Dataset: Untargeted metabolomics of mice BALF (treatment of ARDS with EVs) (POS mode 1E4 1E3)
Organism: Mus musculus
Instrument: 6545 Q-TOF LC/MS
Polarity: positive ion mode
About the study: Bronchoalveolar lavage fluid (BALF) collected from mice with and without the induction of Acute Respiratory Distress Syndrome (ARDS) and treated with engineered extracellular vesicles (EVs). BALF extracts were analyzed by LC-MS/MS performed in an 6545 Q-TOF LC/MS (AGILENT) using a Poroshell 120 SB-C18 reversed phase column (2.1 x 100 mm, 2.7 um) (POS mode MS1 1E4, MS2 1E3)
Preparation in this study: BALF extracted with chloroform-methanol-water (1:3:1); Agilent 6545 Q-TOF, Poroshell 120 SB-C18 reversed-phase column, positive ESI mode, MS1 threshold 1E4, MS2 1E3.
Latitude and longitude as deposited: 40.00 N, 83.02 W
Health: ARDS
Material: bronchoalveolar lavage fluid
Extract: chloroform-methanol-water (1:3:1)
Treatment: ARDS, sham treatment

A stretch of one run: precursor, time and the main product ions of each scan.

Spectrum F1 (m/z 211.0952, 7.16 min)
211.0959  100.00%, 184.9392  10.13%, 178.9150  8.34%, 193.0817  6.18%, 201.9460  5.84%, 152.9721  5.67%,
192.9718  5.36%, 193.0248  4.74%, 193.0478  4.49%, 132.9023  3.56%

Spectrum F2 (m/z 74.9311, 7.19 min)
74.9314  100.00%, 65.9771  0.93%

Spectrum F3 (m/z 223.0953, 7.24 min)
205.0849  100.00%, 174.9239  71.00%, 172.9342  52.93%, 191.9194  51.17%, 88.0200  40.82%, 111.9809  39.89%,
143.9223  32.86%, 192.0742  26.49%, 207.0329  23.56%, 183.0797  20.58%

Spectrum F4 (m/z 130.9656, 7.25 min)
84.9595  100.00%, 130.9660  58.94%, 102.9974  11.46%

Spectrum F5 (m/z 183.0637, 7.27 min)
136.9318  100.00%, 133.0249  37.89%, 118.9197  36.82%, 161.0610  23.01%, 123.0787  18.01%, 147.0407  17.66%,
137.9081  15.70%, 118.9659  13.40%, 132.9740  11.35%, 165.0486  7.48%

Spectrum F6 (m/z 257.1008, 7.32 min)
257.1011  100.00%, 111.0393  20.48%, 160.9357  11.16%, 138.9854  10.64%, 226.9457  9.62%, 222.8979  8.44%,
125.0430  6.90%, 78.9224  6.13%, 224.9912  4.77%, 192.9374  3.16%

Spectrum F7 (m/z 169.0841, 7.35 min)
136.9322  100.00%, 118.9213  44.70%, 119.0104  28.03%, 108.9762  16.67%, 88.9976  16.36%, 120.0079  12.12%,
84.9599  11.04%, 90.9497  10.36%, 138.9762  8.83%, 169.0864  8.01%

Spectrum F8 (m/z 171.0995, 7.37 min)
122.9697  100.00%, 121.0062  86.57%, 138.9654  48.39%, 104.9562  45.07%, 152.9782  43.80%, 104.9663  33.84%,
120.9520  27.03%, 90.9913  24.01%, 171.0993  20.00%, 136.9312  19.68%

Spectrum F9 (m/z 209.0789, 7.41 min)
84.9607  100.00%, 209.0786  67.48%, 164.9612  48.19%, 176.9602  47.83%, 144.9298  36.89%, 190.9404  34.11%,
166.0884  32.71%, 139.0893  31.88%, 190.9012  29.59%, 191.0210  29.13%

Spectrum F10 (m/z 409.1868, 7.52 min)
409.1855  100.00%, 377.1796  20.04%, 233.0692  15.92%, 321.1249  11.49%, 303.1094  9.70%, 365.1530  7.99%,
334.3621  5.75%, 334.8071  5.18%, 391.2108  4.85%, 347.1475  4.61%

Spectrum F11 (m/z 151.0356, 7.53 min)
103.0144  100.00%, 133.0262  42.85%, 86.9558  26.39%, 84.9606  23.84%, 88.9973  22.95%, 119.0095  22.55%,
90.9034  21.08%, 109.9401  20.14%, 132.9006  16.69%, 69.9827  13.59%

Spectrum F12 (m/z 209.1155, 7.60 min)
172.9572  100.00%, 209.1167  87.89%, 130.9992  64.11%, 190.9671  61.33%, 172.9760  56.15%, 133.0236  54.00%,
190.8563  52.88%, 148.9948  52.10%, 144.9414  49.49%, 67.0531  48.14%

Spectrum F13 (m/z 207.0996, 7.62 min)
84.9597  100.00%, 174.9804  49.85%, 207.1003  42.85%, 194.9413  42.82%, 170.9359  40.28%, 161.0930  38.82%,
178.8918  28.91%, 104.9392  24.11%, 138.9269  19.23%, 70.9808  15.92%

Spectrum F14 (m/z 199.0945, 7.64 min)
84.9577  100.00%, 150.9651  89.26%, 199.0935  74.46%, 120.9551  61.72%, 166.9561  61.47%, 123.0767  32.93%,
162.9790  31.96%, 124.9388  31.23%, 138.9627  30.59%, 105.0120  29.59%

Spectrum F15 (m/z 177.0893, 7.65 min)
84.9599  100.00%, 144.9923  16.59%, 98.9880  9.86%, 136.9285  7.32%, 111.9698  4.32%, 132.9015  4.04%

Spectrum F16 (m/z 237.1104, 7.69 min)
237.1102  100.00%, 204.9605  12.00%, 205.0003  8.80%, 218.9384  8.19%, 221.8934  7.92%, 218.9772  7.74%,
176.9935  6.93%, 204.9158  6.26%, 163.0958  6.10%, 204.8883  5.40%

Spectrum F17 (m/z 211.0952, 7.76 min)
211.0946  100.00%, 192.9411  18.26%, 178.9098  12.41%, 193.0484  9.28%, 178.9535  7.60%, 88.9746  7.01%,
85.9621  3.98%, 208.9919  3.83%, 194.9333  3.66%, 53.0378  3.33%

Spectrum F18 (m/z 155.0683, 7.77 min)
95.0084  100.00%, 124.9644  18.29%, 90.9035  15.84%, 84.9589  15.12%, 106.9525  12.35%, 76.9973  9.42%,
75.0014  8.99%, 137.0079  8.42%, 62.9818  7.87%, 79.0384  7.01%

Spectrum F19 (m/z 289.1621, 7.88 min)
289.1636  100.00%, 189.9233  12.37%, 261.8698  11.96%, 151.0726  10.88%, 217.0022  10.74%, 221.9700  9.02%,
167.0323  8.35%, 215.8975  8.33%, 240.1678  8.00%, 242.9084  7.57%

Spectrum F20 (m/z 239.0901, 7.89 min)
84.9597  100.00%, 161.0598  78.12%, 206.8849  73.29%, 195.9141  68.31%, 57.0682  60.99%, 108.9594  57.08%,
187.8803  48.78%, 221.0122  43.48%, 194.9066  38.09%, 210.9635  28.44%

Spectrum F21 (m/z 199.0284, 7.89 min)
199.0302  100.00%, 166.9583  34.35%, 167.0456  15.26%, 180.9737  11.24%, 173.9339  9.62%, 167.0005  9.61%,
166.9411  8.65%, 134.9568  7.91%, 169.0148  6.96%, 138.9632  6.17%

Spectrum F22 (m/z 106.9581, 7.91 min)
106.9568  100.00%, 74.9306  80.34%, 77.0184  57.58%, 89.0162  33.96%, 75.0032  30.05%, 88.9548  18.64%,
84.9602  7.55%, 90.9750  7.52%, 93.0156  7.22%, 97.9600  6.06%

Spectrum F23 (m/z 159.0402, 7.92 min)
95.0481  100.00%, 71.0512  89.89%, 104.9657  87.60%, 102.9418  66.89%, 141.0394  63.09%, 101.0169  57.13%,
117.0024  48.00%, 127.0067  45.48%, 83.0153  36.99%, 140.9357  33.94%

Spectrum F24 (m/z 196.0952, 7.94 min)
124.0567  100.00%, 164.9719  93.16%, 132.0274  84.47%, 103.0128  83.01%, 159.8968  80.71%, 150.9476  68.07%,
118.9501  59.03%, 84.9580  54.49%, 177.9747  53.91%, 150.9108  50.49%

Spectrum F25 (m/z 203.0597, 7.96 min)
203.0607  100.00%, 185.0063  46.44%, 170.9903  19.81%, 152.9768  5.43%, 187.0260  5.08%, 170.9170  4.82%,
187.9268  3.13%, 188.9332  2.99%, 84.9606  2.42%, 128.9884  2.16%

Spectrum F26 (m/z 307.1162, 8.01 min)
307.1155  100.00%, 233.0771  12.10%, 288.8954  11.12%, 70.0627  10.83%, 204.8868  7.62%, 189.0900  6.46%,
170.9981  5.86%, 270.9004  5.24%, 289.0326  4.67%, 224.9830  4.60%

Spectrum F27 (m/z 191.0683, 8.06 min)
191.0681  100.00%, 158.9966  4.18%, 159.0098  3.62%, 59.0519  3.61%, 172.9889  3.36%, 172.9716  2.65%,
104.9656  2.10%, 173.0106  1.85%

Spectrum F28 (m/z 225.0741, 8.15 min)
84.9591  100.00%, 195.9265  37.18%, 127.0358  32.18%, 164.9711  23.94%, 192.9773  22.31%, 163.0593  21.50%,
160.9220  20.81%, 181.0817  20.17%, 179.0288  19.40%, 161.0155  15.43%

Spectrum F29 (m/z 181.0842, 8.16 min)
84.9603  100.00%, 93.0117  14.06%, 116.9308  13.18%, 134.9436  10.06%, 117.9267  9.08%, 162.9378  8.94%,
162.9032  8.09%, 136.0782  6.65%, 113.0963  6.53%

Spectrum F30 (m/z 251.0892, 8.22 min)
251.0887  100.00%, 219.0142  10.97%, 218.8935  7.22%, 217.8516  5.75%, 207.0681  4.47%, 232.9559  4.43%,
219.0425  3.28%, 218.9811  3.12%, 240.9144  2.92%, 232.9108  2.64%

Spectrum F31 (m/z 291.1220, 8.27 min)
291.1200  100.00%, 217.8842  17.65%, 222.9397  17.40%, 240.8878  17.40%, 153.0474  13.96%, 240.9128  13.11%,
201.9107  11.82%, 85.9646  11.00%, 241.8903  10.94%, 259.0819  10.22%

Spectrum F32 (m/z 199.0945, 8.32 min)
166.9600  100.00%, 84.9604  60.50%, 199.0984  47.66%, 120.9552  32.79%, 166.8985  31.35%, 134.9407  26.83%,
181.0088  26.29%, 125.0972  26.07%, 150.9644  23.66%, 180.9755  21.39%

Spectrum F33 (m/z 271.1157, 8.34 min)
83.0091  100.00%, 84.9578  69.24%, 192.9389  57.23%, 224.9107  57.03%, 220.8822  52.34%, 252.9124  37.60%,
108.0473  33.15%, 137.0572  31.96%, 127.1192  30.88%, 181.0540  30.00%

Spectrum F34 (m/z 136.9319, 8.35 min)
136.9315  100.00%, 119.0090  17.31%, 118.9199  8.76%, 120.9519  7.10%, 106.0338  6.62%, 118.9780  3.71%,
109.0131  2.75%, 90.9486  0.83%, 86.9055  0.70%

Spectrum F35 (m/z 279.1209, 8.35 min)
279.1207  100.00%, 140.9637  11.68%, 214.9189  11.62%, 191.1029  11.25%, 202.9548  11.19%, 262.1058  10.61%,
70.0633  10.37%, 242.9335  9.96%, 182.1545  8.39%, 210.1485  8.33%

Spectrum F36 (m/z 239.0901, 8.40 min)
174.9626  100.00%, 84.9600  63.72%, 160.9370  48.71%, 195.0676  47.95%, 175.0477  44.34%, 207.0444  39.23%,
123.9621  38.89%, 211.8977  28.96%, 188.9429  27.59%, 143.0396  27.49%

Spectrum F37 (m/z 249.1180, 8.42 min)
249.1174  100.00%, 205.0873  33.96%, 89.0607  30.42%, 189.0456  22.78%, 84.9565  18.31%, 227.1032  17.41%,
198.9321  16.50%, 158.9233  14.58%, 183.0769  13.49%, 100.9909  13.20%

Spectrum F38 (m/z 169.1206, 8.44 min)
136.9315  100.00%, 118.9202  45.17%, 119.0081  19.89%, 169.1223  10.31%, 119.9588  9.20%, 154.9414  6.95%,
133.0228  6.77%, 136.9999  5.94%, 89.0013  5.82%, 102.9776  5.08%

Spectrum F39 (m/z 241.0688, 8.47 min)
181.0487  100.00%, 241.0702  78.22%, 166.0853  69.97%, 192.0908  60.60%, 162.9342  50.73%, 159.0643  50.20%,
182.8884  47.85%, 208.8984  42.55%, 174.9745  33.91%, 146.9290  32.96%

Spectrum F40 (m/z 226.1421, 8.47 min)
226.1420  100.00%, 194.1152  11.27%, 194.8575  6.00%, 192.9390  4.99%, 189.9242  4.22%, 109.1040  3.12%,
192.0208  2.21%, 194.9488  2.13%, 190.9446  1.90%, 194.0048  1.29%

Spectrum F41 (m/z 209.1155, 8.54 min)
209.1166  100.00%, 193.9109  11.44%, 192.9159  10.66%, 176.9667  9.36%, 191.0464  8.01%, 123.0622  5.44%,
84.9595  3.47%, 134.9882  2.65%, 180.9271  2.00%, 190.9771  1.96%

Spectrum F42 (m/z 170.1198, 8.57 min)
170.1212  100.00%, 137.9636  37.33%, 152.0349  35.35%, 152.9773  33.94%, 120.0062  28.37%, 154.0120  28.15%,
141.9365  21.48%, 121.0031  20.13%, 134.9382  19.32%, 138.0164  17.92%

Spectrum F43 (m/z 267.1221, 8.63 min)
267.1234  100.00%, 234.9542  24.54%, 83.0216  8.89%, 244.0059  7.59%, 248.9203  7.06%, 225.8749  7.03%,
249.1067  6.61%, 248.9850  6.18%, 235.9384  4.57%, 156.0782  4.34%

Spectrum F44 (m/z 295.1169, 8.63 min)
204.9818  100.00%, 249.0090  26.54%, 160.9894  13.44%, 295.1168  11.52%, 258.9507  8.21%, 230.9577  7.24%,
84.9606  7.15%, 212.9472  6.50%, 230.9929  6.23%, 205.9814  4.84%

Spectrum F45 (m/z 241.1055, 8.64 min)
241.1052  100.00%, 195.0853  15.44%, 111.0297  15.43%, 166.9209  13.20%, 81.0705  9.20%, 169.0480  8.51%,
190.9446  7.26%, 190.9631  7.11%, 167.0905  5.62%, 135.0281  4.20%

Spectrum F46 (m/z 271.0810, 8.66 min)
271.0808  100.00%, 195.1327  41.16%, 107.0881  34.03%, 224.9175  29.57%, 225.0661  16.89%, 222.9973  16.00%,
196.0797  15.28%, 115.0368  12.98%, 206.8743  12.43%, 192.9608  12.29%

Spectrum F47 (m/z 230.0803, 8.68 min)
168.0691  100.00%, 156.8917  57.47%, 212.0558  54.49%, 56.9635  41.82%, 86.9537  39.50%, 84.9575  35.94%,
167.9406  29.03%, 109.0715  26.71%, 120.0783  26.34%, 154.9523  16.71%

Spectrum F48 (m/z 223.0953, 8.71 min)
84.9608  100.00%, 177.8953  80.71%, 58.9588  56.88%, 180.9797  45.90%, 223.0949  44.31%, 204.9802  32.52%,
177.8789  30.44%, 83.0486  26.83%, 172.9379  24.76%, 162.9304  19.18%

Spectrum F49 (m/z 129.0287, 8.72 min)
129.0300  100.00%, 84.9604  27.44%, 100.9313  19.12%, 97.0037  16.78%, 109.0254  13.67%, 127.0038  7.37%,
83.0084  6.67%, 101.0926  5.69%, 115.0157  4.93%, 111.0417  3.76%

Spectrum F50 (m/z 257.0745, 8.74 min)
55.0528  100.00%, 167.0008  98.78%, 171.1358  88.87%, 224.9819  72.85%, 129.0207  61.87%, 58.0627  59.13%,
200.9110  59.03%, 185.0108  53.81%, 179.0578  50.15%, 180.9135  48.05%

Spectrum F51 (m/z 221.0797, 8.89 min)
221.0777  100.00%, 84.9611  81.76%, 191.0014  41.03%, 158.9057  36.99%, 111.0619  34.25%, 90.9771  31.33%,
176.0241  31.22%, 128.9662  27.85%, 153.0166  24.96%, 120.9553  24.16%

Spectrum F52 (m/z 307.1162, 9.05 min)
307.1131  100.00%, 206.9544  14.31%, 211.0753  9.45%, 168.8608  8.91%, 271.0364  8.76%, 155.8952  8.50%,
219.1312  8.29%, 219.1439  8.29%, 152.0297  7.51%, 289.1377  7.39%

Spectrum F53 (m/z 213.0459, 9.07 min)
195.0339  100.00%, 139.0095  40.99%, 84.9595  38.40%, 213.0434  17.50%, 153.0255  15.76%, 177.0226  13.61%,
151.0587  12.26%, 165.0193  11.69%, 107.0127  10.84%, 180.9003  10.14%

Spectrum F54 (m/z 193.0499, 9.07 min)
149.0244  100.00%, 84.9587  36.13%, 193.0504  23.85%, 56.9641  22.73%, 121.0288  22.16%, 146.9336  16.85%,
56.9419  16.10%, 128.9690  13.16%, 82.9547  13.00%, 160.9923  12.28%

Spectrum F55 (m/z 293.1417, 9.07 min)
293.1424  100.00%, 271.1347  64.11%, 233.0708  23.60%, 189.0411  13.98%, 217.0259  10.47%, 190.0543  9.26%,
183.0794  9.08%, 89.0578  7.82%, 200.9168  6.82%, 160.9627  6.52%

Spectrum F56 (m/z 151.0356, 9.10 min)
151.0359  100.00%, 133.0259  36.21%, 118.9866  33.40%, 134.9736  12.83%, 135.9902  11.00%, 134.9449  10.83%,
84.9588  8.40%, 120.9831  6.37%, 100.9539  4.98%, 122.9570  4.62%

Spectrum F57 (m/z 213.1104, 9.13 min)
195.0325  100.00%, 84.9598  52.59%, 181.0766  51.61%, 153.0203  38.50%, 150.9664  36.65%, 69.0717  35.69%,
193.0703  35.13%, 139.0052  35.01%, 180.9723  30.76%, 134.9404  28.96%

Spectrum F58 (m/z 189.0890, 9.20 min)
80.9469  100.00%, 173.0681  90.04%, 84.9582  81.84%, 113.9774  77.78%, 152.9852  69.92%, 143.0405  67.63%,
125.0448  12.28%, 153.0075  10.53%, 80.9806  4.64%, 135.1343  4.07%

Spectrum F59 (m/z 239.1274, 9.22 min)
239.1239  100.00%, 160.9389  48.66%, 174.9531  40.38%, 84.9612  38.70%, 174.9302  31.67%, 221.1214  28.64%,
192.9637  20.08%, 114.9705  19.84%, 220.8687  15.26%, 181.0821  14.23%

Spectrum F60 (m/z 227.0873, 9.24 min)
227.0898  100.00%, 84.9578  67.24%, 165.0734  58.20%, 195.0514  57.81%, 91.0522  53.96%, 151.0599  50.44%,
194.9346  48.97%, 177.0325  47.39%, 164.0958  39.14%, 162.9357  28.34%

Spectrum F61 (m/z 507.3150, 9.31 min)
507.3156  100.00%, 177.0883  5.95%, 363.1388  5.84%, 435.1792  4.81%, 166.0605  4.05%, 442.8041  3.85%,
364.8473  3.54%, 447.1982  3.16%, 413.7970  3.11%, 435.8573  2.94%

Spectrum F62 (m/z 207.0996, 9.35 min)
156.9670  100.00%, 73.0301  69.68%, 88.9755  66.85%, 164.9478  54.74%, 161.0418  50.68%, 207.0990  50.63%,
188.8952  48.56%, 60.0523  33.20%, 139.0058  31.32%, 171.0167  28.49%

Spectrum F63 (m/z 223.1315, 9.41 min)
176.9523  100.00%, 190.9098  85.84%, 105.0369  85.60%, 79.0563  81.10%, 69.0666  78.52%, 191.0461  73.83%,
172.9305  65.58%, 59.0506  61.87%, 84.9599  52.88%, 191.1063  48.07%

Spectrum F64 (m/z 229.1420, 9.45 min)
84.9599  100.00%, 229.1420  46.84%, 183.0694  29.11%, 155.0020  21.56%, 165.0596  20.80%, 112.9900  13.11%,
96.9963  12.43%, 111.0113  10.62%, 127.0072  10.17%, 211.0036  8.39%

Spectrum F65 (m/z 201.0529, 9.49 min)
136.9308  100.00%, 61.0385  21.19%, 109.1046  21.19%, 101.0169  11.52%, 83.0489  11.19%, 96.9956  11.07%,
74.9300  9.88%, 86.9539  9.05%, 134.9697  8.17%, 121.0262  7.63%

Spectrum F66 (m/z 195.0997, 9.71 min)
84.9599  100.00%, 195.0991  20.56%, 147.0215  18.79%, 162.9537  14.17%, 163.0204  9.09%, 98.9849  8.95%,
130.9066  6.85%, 164.9179  6.63%, 130.9455  5.13%, 120.0056  4.97%

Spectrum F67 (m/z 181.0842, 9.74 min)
84.9604  100.00%, 119.0077  34.62%, 77.0054  32.28%, 128.9266  26.12%, 81.9592  23.68%, 163.0142  22.24%,
162.9644  17.10%, 181.0816  16.48%, 130.9858  11.72%, 118.9165  6.92%

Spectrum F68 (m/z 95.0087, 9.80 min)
95.0085  100.00%, 80.9938  12.60%, 92.9939  12.04%, 77.0407  7.53%, 81.0244  0.62%

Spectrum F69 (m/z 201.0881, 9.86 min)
136.9317  100.00%, 157.0555  19.90%, 123.0408  16.67%, 113.0266  15.16%, 74.9291  13.23%, 84.9615  8.42%,
156.9491  7.37%, 126.9379  7.34%, 70.9786  6.92%, 83.0833  6.20%

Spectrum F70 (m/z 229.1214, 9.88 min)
108.9924  100.00%, 150.9463  77.36%, 200.8910  45.77%, 150.9101  39.19%, 185.1115  33.46%, 164.9430  32.34%,
210.9978  16.81%, 182.9137  12.90%, 159.8893  10.53%, 200.9292  6.85%

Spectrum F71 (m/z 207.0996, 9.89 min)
197.0880  100.00%, 107.0077  81.01%, 151.0325  68.07%, 86.0566  62.79%, 80.9903  56.59%, 57.0705  53.86%,
172.8870  37.92%, 70.9810  37.50%, 154.8883  36.08%, 142.9278  34.62%

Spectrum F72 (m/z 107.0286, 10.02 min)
107.0293  100.00%, 74.9303  29.47%, 105.0124  10.75%, 77.0162  10.64%, 89.0169  7.31%, 89.0585  3.56%

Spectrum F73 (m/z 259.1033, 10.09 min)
259.1031  100.00%, 73.0660  80.81%, 171.0828  71.09%, 217.0907  69.78%, 213.0979  67.72%, 204.9993  57.18%,
231.1097  54.20%, 152.9704  53.08%, 157.0361  48.19%, 199.0797  46.44%

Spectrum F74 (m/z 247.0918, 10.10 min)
84.9598  100.00%, 140.9165  44.36%, 201.0800  41.41%, 214.9191  39.04%, 136.9330  36.35%, 170.9282  35.89%,
182.9672  33.57%, 132.1136  33.15%, 196.9874  33.11%, 186.9238  20.95%

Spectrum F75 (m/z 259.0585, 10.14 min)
259.0589  100.00%, 84.9602  9.14%, 194.9353  6.82%, 226.9636  5.81%, 84.0413  4.97%, 224.8940  4.01%,
227.1107  3.65%, 227.0007  3.63%, 227.9360  3.08%, 212.9192  2.43%

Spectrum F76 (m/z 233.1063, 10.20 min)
84.9585  100.00%, 233.1038  84.86%, 142.9782  45.26%, 115.0064  42.82%, 113.0225  41.19%, 136.9303  37.16%,
107.0886  33.35%, 154.9706  32.96%, 188.9436  29.39%, 97.0513  28.12%

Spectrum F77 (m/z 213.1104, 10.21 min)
84.9618  100.00%, 151.0797  50.59%, 169.9503  47.27%, 139.1107  44.19%, 163.0179  40.41%, 194.9211  38.01%,
184.9060  34.47%, 88.0749  32.67%, 111.9818  28.86%, 147.0193  27.00%

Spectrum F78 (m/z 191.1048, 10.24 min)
191.1053  100.00%, 173.1374  4.78%, 101.0581  3.47%, 154.9707  3.23%, 152.0118  3.05%, 158.9534  2.79%,
158.9932  1.75%, 175.0759  1.55%, 144.9902  1.21%, 152.1404  1.18%

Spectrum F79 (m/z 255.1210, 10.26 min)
255.1215  100.00%, 121.0609  25.78%, 197.9101  23.02%, 160.8980  21.04%, 204.9039  17.93%, 173.8929  17.88%,
209.0966  14.71%, 105.0657  11.18%, 210.1505  10.46%, 158.9756  9.74%

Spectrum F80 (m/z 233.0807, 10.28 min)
233.0783  100.00%, 178.9007  9.75%, 186.8979  9.70%, 134.9426  8.94%, 111.0801  7.62%, 182.9706  7.32%,
200.9629  3.69%

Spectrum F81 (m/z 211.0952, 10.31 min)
105.0336  100.00%, 149.0593  68.55%, 77.0380  16.56%, 178.9642  9.04%, 192.9897  8.12%, 179.0165  6.91%,
164.9449  6.12%, 182.9236  5.73%

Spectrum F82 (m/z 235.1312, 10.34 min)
235.1304  100.00%, 216.9403  54.10%, 217.0176  48.73%, 172.9321  41.53%, 173.0322  37.28%, 139.0755  37.13%,
185.0256  34.38%, 136.9304  25.88%, 156.9544  21.26%, 161.0056  17.43%

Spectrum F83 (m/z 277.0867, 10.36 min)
84.9612  100.00%, 233.0716  85.89%, 172.0843  59.72%, 186.9915  49.95%, 226.0747  49.00%, 175.0780  48.97%,
218.9472  48.73%, 259.0666  46.90%, 226.9084  46.85%, 201.8872  45.17%

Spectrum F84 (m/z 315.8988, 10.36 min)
315.8972  100.00%, 272.7091  1.60%, 295.2644  1.14%, 267.8759  1.05%, 257.1330  0.78%, 283.1052  0.62%

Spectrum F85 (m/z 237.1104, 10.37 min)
192.9404  100.00%, 84.9595  62.99%, 190.9402  57.13%, 174.9916  51.46%, 177.1244  42.82%, 175.0171  35.99%,
140.9210  35.69%, 201.0566  30.98%, 172.9311  30.69%, 217.0527  30.03%

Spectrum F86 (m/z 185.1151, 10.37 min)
152.9790  100.00%, 122.9681  51.56%, 166.9948  51.17%, 58.0717  34.16%, 120.9518  32.35%, 136.9853  22.71%,
164.0838  19.36%, 105.0091  19.12%, 108.9551  17.53%, 170.0423  16.75%

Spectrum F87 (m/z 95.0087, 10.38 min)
76.9992  100.00%, 62.9812  75.10%, 75.0009  60.21%, 56.9929  37.18%, 60.9870  34.96%, 66.9836  17.81%,
95.0081  15.71%, 84.9913  4.96%

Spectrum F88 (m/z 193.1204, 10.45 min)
84.9588  100.00%, 116.9743  73.63%, 174.8766  59.91%, 56.9654  59.13%, 135.0434  51.95%, 147.0021  44.65%,
131.0074  44.29%, 142.9447  38.26%, 161.0191  26.90%, 121.0290  25.73%

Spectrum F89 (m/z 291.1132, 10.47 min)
245.1056  100.00%, 201.0800  63.62%, 157.0535  50.49%, 113.0276  16.22%, 291.1149  5.18%, 182.1536  4.73%,
245.0462  4.14%

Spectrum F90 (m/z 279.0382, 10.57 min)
211.0821  100.00%, 84.9603  94.09%, 260.9493  63.72%, 140.9163  49.58%, 189.0520  48.78%, 100.1145  45.95%,
70.9786  43.33%, 216.9377  41.94%, 232.9037  39.65%, 170.9231  37.84%

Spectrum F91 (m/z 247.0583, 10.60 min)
210.9992  100.00%, 84.9605  86.96%, 201.0824  58.15%, 136.9257  39.75%, 211.0794  37.35%, 170.9252  31.84%,
110.9749  27.20%, 179.0898  20.50%, 182.9613  15.70%, 130.9800  13.15%

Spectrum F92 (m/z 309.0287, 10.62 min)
309.0301  100.00%, 241.0747  7.77%, 299.9882  5.83%, 276.9485  4.39%, 258.8997  3.60%, 277.0963  3.32%,
218.9929  3.25%, 244.9109  2.61%, 290.9963  2.47%, 276.9025  1.99%

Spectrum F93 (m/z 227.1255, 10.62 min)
209.0479  100.00%, 195.0968  30.08%, 153.0236  25.78%, 117.1388  22.75%, 181.9971  22.63%, 210.9913  20.61%,
194.9343  19.91%, 209.1166  18.46%, 189.0182  18.03%, 178.8956  17.76%

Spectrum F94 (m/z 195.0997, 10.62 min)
84.9591  100.00%, 69.0685  30.79%, 195.1005  24.91%, 150.9151  23.45%, 55.0189  22.31%, 163.0416  16.53%,
148.9591  15.58%, 94.0004  14.27%, 163.0568  12.45%, 135.0415  12.02%

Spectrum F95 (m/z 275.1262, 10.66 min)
275.1241  100.00%, 211.0612  41.60%, 216.8803  36.91%, 216.8967  28.49%, 139.0400  25.73%, 155.0358  25.68%,
181.1067  23.60%, 196.9767  21.14%, 225.0422  17.61%, 225.0202  13.04%

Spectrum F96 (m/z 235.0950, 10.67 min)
216.9410  100.00%, 144.9917  88.82%, 170.9338  84.67%, 105.0732  78.27%, 125.0987  78.12%, 68.9810  70.75%,
136.9343  69.34%, 217.0052  63.53%, 60.9569  62.30%, 189.9856  61.57%

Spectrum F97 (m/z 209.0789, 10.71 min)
209.0784  100.00%, 73.0043  17.07%, 130.9609  8.80%, 144.9162  6.59%, 146.9772  5.92%, 120.9998  5.61%,
142.9807  5.44%, 149.0932  5.40%, 192.9077  5.14%, 142.9928  4.74%

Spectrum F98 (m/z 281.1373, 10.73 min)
217.0914  100.00%, 281.1348  98.63%, 212.9456  71.24%, 204.9773  69.73%, 230.9559  69.29%, 57.0310  63.13%,
73.0455  58.89%, 248.9554  56.35%, 192.1260  51.12%, 74.9318  50.00%

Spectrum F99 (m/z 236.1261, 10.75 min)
236.1278  100.00%, 127.9539  13.89%, 84.9606  13.39%, 139.9862  11.97%, 141.9246  11.73%, 192.1716  11.11%,
167.9196  10.40%, 218.0444  10.19%, 217.9407  9.78%, 162.1356  9.68%

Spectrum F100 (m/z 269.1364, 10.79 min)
269.1351  100.00%, 218.9381  54.59%, 190.9402  26.81%, 142.0109  21.85%, 224.8804  17.98%, 225.0193  16.47%,
198.1220  15.31%, 218.9725  15.05%, 81.0685  14.48%, 219.0453  14.32%
